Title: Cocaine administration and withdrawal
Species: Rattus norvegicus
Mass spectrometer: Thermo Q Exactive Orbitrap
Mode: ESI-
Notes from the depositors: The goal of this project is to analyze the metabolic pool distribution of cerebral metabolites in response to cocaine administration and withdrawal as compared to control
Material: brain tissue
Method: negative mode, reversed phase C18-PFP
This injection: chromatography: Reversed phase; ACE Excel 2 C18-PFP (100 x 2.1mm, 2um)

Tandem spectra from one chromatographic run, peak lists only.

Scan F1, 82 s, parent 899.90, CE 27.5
#m/z;интенсивность
485.05;5
647.18;6
698.32;11
707.66;4
737.31;53
758.33;19
758.94;5
779.34;24
788.18;10
818.14;81
818.76;32
827.16;8
839.51;75
860.40;100
869.29;59

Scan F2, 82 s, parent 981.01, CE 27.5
#m/z;интенсивность
485.28;7
647.22;9
648.30;5
664.87;3
728.29;8
729.02;3
779.47;18
788.43;10
809.21;4
809.96;5
818.46;82
819.36;5
827.13;7
839.65;38
860.45;47
869.21;14
869.84;18
899.12;69
899.75;100
900.42;8
901.42;3
920.64;83
941.50;94
942.36;3
950.50;46
951.25;3

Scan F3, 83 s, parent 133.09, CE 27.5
#m/z;интенсивность
101.06;1
104.05;1
113.08;1
115.16;1
133.19;100

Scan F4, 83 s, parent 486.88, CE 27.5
#m/z;интенсивность
200.12;3
243.02;100

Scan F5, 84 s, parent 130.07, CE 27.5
#m/z;интенсивность
71.07;1
82.01;1
84.07;1
84.96;1
86.08;1
101.13;1
110.05;1
111.09;1
113.15;1
130.18;100

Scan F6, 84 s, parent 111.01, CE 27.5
#m/z;интенсивность
110.91;100

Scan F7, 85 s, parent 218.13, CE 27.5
#m/z;интенсивность
87.89;100
145.96;8

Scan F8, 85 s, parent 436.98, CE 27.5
#m/z;интенсивность
218.13;100

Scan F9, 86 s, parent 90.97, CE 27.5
#m/z;интенсивность
58.98;5
70.97;9
89.00;4
90.97;100

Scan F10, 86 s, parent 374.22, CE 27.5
#m/z;интенсивность
125.03;100
126.03;7
133.87;9
154.05;4
175.92;4
188.06;55
189.08;4
248.05;20
287.26;3
331.18;10
355.09;5

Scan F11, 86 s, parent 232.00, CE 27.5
#m/z;интенсивность
79.92;3
80.94;5
151.10;7
152.06;100
153.09;8

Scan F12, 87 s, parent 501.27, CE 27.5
#m/z;интенсивность
379.15;3
391.15;4
409.13;6
421.19;13
427.25;6
439.06;14
440.15;5
453.15;4
465.16;25
466.23;7
471.20;23
472.27;6
483.20;100
484.22;19

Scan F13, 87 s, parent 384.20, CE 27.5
#m/z;интенсивность
128.96;7
134.10;6
135.02;100
136.03;5
176.01;21
188.07;31
247.97;70
249.05;7
254.03;11
282.93;4

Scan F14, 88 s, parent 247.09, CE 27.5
#m/z;интенсивность
117.90;100
127.92;57

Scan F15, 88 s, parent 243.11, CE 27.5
#m/z;интенсивность
180.01;6
198.01;100
199.11;3
200.24;5
201.11;16

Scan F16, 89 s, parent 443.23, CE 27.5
#m/z;интенсивность
282.17;6
284.21;3
314.11;6
326.13;81
327.13;14
339.19;10
340.27;8
355.18;11
356.34;4
357.24;23
358.20;6
381.18;47
382.22;11
383.25;8
399.24;65
400.36;22
401.20;100
402.21;20
425.09;24
426.21;5

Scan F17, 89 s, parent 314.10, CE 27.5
#m/z;интенсивность
151.95;100

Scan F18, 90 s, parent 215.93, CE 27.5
#m/z;интенсивность
79.88;13
80.96;13
135.99;100
137.03;10
197.07;4
215.92;12

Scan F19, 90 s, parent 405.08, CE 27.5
#m/z;интенсивность
128.04;25
130.13;15
154.19;7
181.95;13
183.00;26
191.90;6
202.42;37
216.09;8
219.08;7
220.79;8
225.07;100
241.03;8
241.88;8
272.19;6
273.17;14
275.40;41
303.53;6
305.97;25
314.32;33
324.24;31
328.41;25
332.04;20
336.24;12
342.22;26
343.14;32
347.95;7
349.45;5
357.88;15
360.04;37
360.88;44
361.86;8
381.78;4
385.90;14
387.26;46
388.19;31
395.05;43

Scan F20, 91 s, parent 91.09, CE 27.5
#m/z;интенсивность
58.94;6
70.97;6
88.99;3
90.88;100

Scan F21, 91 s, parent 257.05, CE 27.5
#m/z;интенсивность
152.01;5
166.94;100
168.04;8
209.07;4

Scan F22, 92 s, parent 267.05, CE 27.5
#m/z;интенсивность
135.01;100
151.00;4

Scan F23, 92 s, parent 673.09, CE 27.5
#m/z;интенсивность
267.06;75
405.15;100

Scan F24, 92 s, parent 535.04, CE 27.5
#m/z;интенсивность
267.16;100

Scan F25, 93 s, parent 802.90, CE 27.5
#m/z;интенсивность
267.03;57
534.90;100

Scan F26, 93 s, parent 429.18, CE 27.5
#m/z;интенсивность
134.96;100
135.99;4
150.93;4

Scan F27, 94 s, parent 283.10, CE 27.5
#m/z;интенсивность
150.95;100
151.90;5

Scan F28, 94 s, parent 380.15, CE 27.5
#m/z;интенсивность
145.96;4
263.02;6
290.22;4
308.15;100
309.13;13
362.17;22
363.17;3

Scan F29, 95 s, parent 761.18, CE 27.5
#m/z;интенсивность
380.19;100

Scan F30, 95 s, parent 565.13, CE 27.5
#m/z;интенсивность
282.24;100

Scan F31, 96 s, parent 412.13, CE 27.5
#m/z;интенсивность
127.94;8
134.91;33
283.00;100

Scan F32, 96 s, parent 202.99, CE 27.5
#m/z;интенсивность
96.99;4
121.06;7
123.03;55
124.04;4
172.92;100
173.98;8
203.05;6

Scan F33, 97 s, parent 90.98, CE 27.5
#m/z;интенсивность
58.92;6
70.88;8
88.93;3
90.95;100

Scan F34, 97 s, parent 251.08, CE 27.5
#m/z;интенсивность
121.00;3
134.96;100
136.05;7
161.03;5

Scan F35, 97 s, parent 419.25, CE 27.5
#m/z;интенсивность
151.98;19
152.96;4
166.99;100
168.13;7
301.16;6
321.13;4
358.10;4
375.19;5
383.20;4
401.13;32
402.21;4
404.06;10

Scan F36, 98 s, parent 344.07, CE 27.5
#m/z;интенсивность
189.96;33
233.98;6
282.20;22
285.12;5
300.12;100
302.13;7
326.11;8

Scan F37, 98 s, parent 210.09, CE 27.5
#m/z;интенсивность
192.02;100

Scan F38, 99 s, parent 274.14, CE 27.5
#m/z;интенсивность
172.99;11
230.11;100

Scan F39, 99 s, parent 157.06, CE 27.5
#m/z;интенсивность
115.04;100
156.99;62

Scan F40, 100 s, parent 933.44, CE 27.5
#m/z;интенсивность
743.28;6
744.31;3
897.34;5
898.31;3
915.33;100
916.38;43
